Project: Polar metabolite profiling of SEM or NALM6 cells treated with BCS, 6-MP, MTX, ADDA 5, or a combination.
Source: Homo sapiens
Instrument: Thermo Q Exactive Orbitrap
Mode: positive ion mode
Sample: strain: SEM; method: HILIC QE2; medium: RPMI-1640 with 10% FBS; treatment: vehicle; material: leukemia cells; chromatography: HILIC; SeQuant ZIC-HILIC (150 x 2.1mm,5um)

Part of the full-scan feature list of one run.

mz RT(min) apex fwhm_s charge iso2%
202.922 18.32 1.5e5 51 - -
164.930 18.32 1.5e5 126 - -
186.912 18.32 1.4e5 25 - -
310.877 18.34 2.3e5 9 - -
270.884 18.34 2.0e5 12 - -
292.908 18.34 1.9e5 12 1 -
250.891 18.34 1.1e5 14 - -
268.893 18.34 1.1e5 25 - -
376.848 18.37 1.6e5 11 - -
464.844 18.37 1.4e5 9 - -
416.841 18.37 1.2e5 9 - -
358.880 18.37 1.2e5 11 - -
398.872 18.37 9.3e4 9 - -
237.164 18.49 1.3e5 440 - -
139.123 18.52 2.8e5 404 - -
234.077 18.52 1.6e5 16 - -
180.964 18.52 1.6e5 27 - -
290.240 18.52 1.2e5 437 - -
111.092 18.54 1.9e5 309 - -
199.144 18.54 1.2e5 374 - -
128.935 18.59 3.4e5 7 - -
292.908 18.62 2.1e5 7 - -
128.946 18.64 1.1e6 23 - -
316.920 18.64 5.8e5 32 - -
294.873 18.64 3.9e5 28 - -
128.993 18.64 3.2e5 7 - -
400.837 18.64 2.1e5 30 - -
128.945 18.66 9.0e5 10 - -
234.929 18.66 8.9e5 28 - -
234.908 18.66 7.2e5 33 - -
128.964 18.66 4.6e5 13 - -
462.877 18.66 2.9e5 19 - -
408.869 18.66 2.6e5 10 - -
316.188 18.66 2.5e5 51 - -
213.146 18.66 2.5e5 9 - -
72.757 18.66 1.7e5 22 - -
128.921 18.66 1.5e5 13 - -
200.184 18.66 1.4e5 489 - -
448.850 18.69 1.3e6 28 - -
771.782 18.69 7.9e5 17 - -
398.840 18.69 6.5e5 30 - -
84.963 18.69 6.4e5 10 - -
678.780 18.69 3.4e5 12 - -
823.294 18.69 3.3e5 30 2 -
865.285 18.69 3.2e5 19 - -
193.131 18.69 2.6e5 29 - -
710.283 18.69 1.9e5 9 - -
77.642 18.69 1.8e5 32 - -
186.912 18.69 1.5e5 15 - -
656.801 18.71 1.2e6 22 - -
950.738 18.71 1.1e6 26 - -
853.792 18.71 9.6e5 12 - -
466.856 18.71 5.5e5 20 - -
731.752 18.71 5.5e5 23 - -
888.738 18.71 5.4e5 20 1 -
739.813 18.71 3.7e5 28 - -
805.759 18.71 3.7e5 17 - -
487.868 18.71 3.6e5 29 - -
783.776 18.71 3.4e5 20 1 -
926.784 18.71 3.3e5 32 - -
613.338 18.71 3.1e5 25 - -
877.746 18.71 2.9e5 10 - -
943.683 18.71 2.7e5 23 - -
100.112 18.71 2.6e5 22 - -
773.755 18.71 2.5e5 19 - -
467.343 18.71 2.4e5 13 - -
572.851 18.71 2.4e5 22 - -
185.115 18.71 2.1e5 9 - -
70.753 18.71 1.7e5 25 - -
234.905 18.74 1.1e6 33 - -
954.684 18.74 1.0e6 26 - -
292.876 18.74 1.0e6 36 - -
917.766 18.74 1.0e6 25 - -
959.756 18.74 9.1e5 17 - -
740.783 18.74 8.7e5 20 - -
659.777 18.74 8.6e5 23 - -
848.718 18.74 8.6e5 25 - -
340.860 18.74 6.9e5 32 - -
976.665 18.74 6.4e5 25 - -
593.831 18.74 6.3e5 26 - -
939.748 18.74 6.2e5 25 - -
340.898 18.74 6.1e5 29 - -
937.774 18.74 5.3e5 20 - -
625.802 18.74 5.0e5 25 - -
815.747 18.74 3.9e5 12 - -
488.869 18.74 3.8e5 23 - -
606.293 18.74 3.7e5 10 - -
981.738 18.74 3.5e5 29 - -
248.931 18.74 3.4e5 26 - -
781.302 18.74 3.3e5 19 2 -
817.719 18.74 3.3e5 26 - -
553.312 18.74 3.0e5 26 - -
562.330 18.74 2.7e5 23 - -
960.257 18.74 2.6e5 26 - -
334.865 18.74 2.3e5 32 - -
91.421 18.74 1.7e5 25 - -
88.978 18.74 1.3e5 14 - -
603.819 18.76 1.2e6 23 - -
612.837 18.76 1.1e6 26 - -
727.820 18.76 1.0e6 22 - -
